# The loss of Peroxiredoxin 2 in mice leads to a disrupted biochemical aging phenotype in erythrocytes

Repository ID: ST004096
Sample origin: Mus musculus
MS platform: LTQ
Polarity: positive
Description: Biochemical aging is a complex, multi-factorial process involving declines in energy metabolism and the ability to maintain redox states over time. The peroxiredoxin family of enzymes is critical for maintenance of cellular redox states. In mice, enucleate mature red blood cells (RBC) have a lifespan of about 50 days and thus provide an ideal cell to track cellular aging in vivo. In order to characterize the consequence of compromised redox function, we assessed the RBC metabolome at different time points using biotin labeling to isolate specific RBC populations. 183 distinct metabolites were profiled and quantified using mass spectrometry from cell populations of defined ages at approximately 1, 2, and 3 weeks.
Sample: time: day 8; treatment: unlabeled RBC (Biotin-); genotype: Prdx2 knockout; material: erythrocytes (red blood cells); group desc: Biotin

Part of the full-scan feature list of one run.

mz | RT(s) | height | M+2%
425.4 | 373 | 1.5e5 | -
435.5 | 373 | 1.4e5 | -
180.1 | 374 | 3.2e5 | -
434.0 | 374 | 1.2e5 | -
857.6 | 374 | 1.0e5 | -
419.0 | 375 | 1.6e6 | 6
423.0 | 375 | 5.2e5 | -
208.7 | 375 | 1.9e5 | -
441.3 | 375 | 1.2e5 | -
155.0 | 375 | 1.0e5 | -
858.8 | 375 | 1.0e5 | -
101.2 | 375 | 9.4e4 | -
853.6 | 375 | 4.9e5 | 18
435.0 | 375 | 4.5e5 | -
852.9 | 375 | 3.5e5 | -
857.2 | 375 | 2.0e5 | -
828.4 | 375 | 1.9e5 | -
825.4 | 375 | 1.2e5 | -
812.4 | 376 | 4.9e5 | 17
829.7 | 376 | 3.3e5 | -
417.3 | 376 | 3.2e5 | -
805.6 | 376 | 3.0e5 | -
806.5 | 376 | 2.7e5 | -
834.9 | 376 | 1.7e5 | -
411.0 | 376 | 1.6e5 | -
827.6 | 376 | 1.6e5 | -
826.7 | 376 | 1.5e5 | -
826.1 | 376 | 1.4e5 | -
808.6 | 376 | 1.0e5 | -
435.5 | 376 | 3.9e5 | -
764.3 | 376 | 1.7e5 | 16
164.9 | 376 | 5.0e5 | -
612.1 | 376 | 2.6e5 | 14
196.8 | 377 | 2.6e5 | -
826.7 | 378 | 1.9e5 | -
810.3 | 378 | 1.3e5 | -
804.5 | 378 | 1.2e5 | -
198.8 | 378 | 3.7e5 | -
411.6 | 380 | 1.3e5 | -
324.3 | 382 | 9.6e4 | -
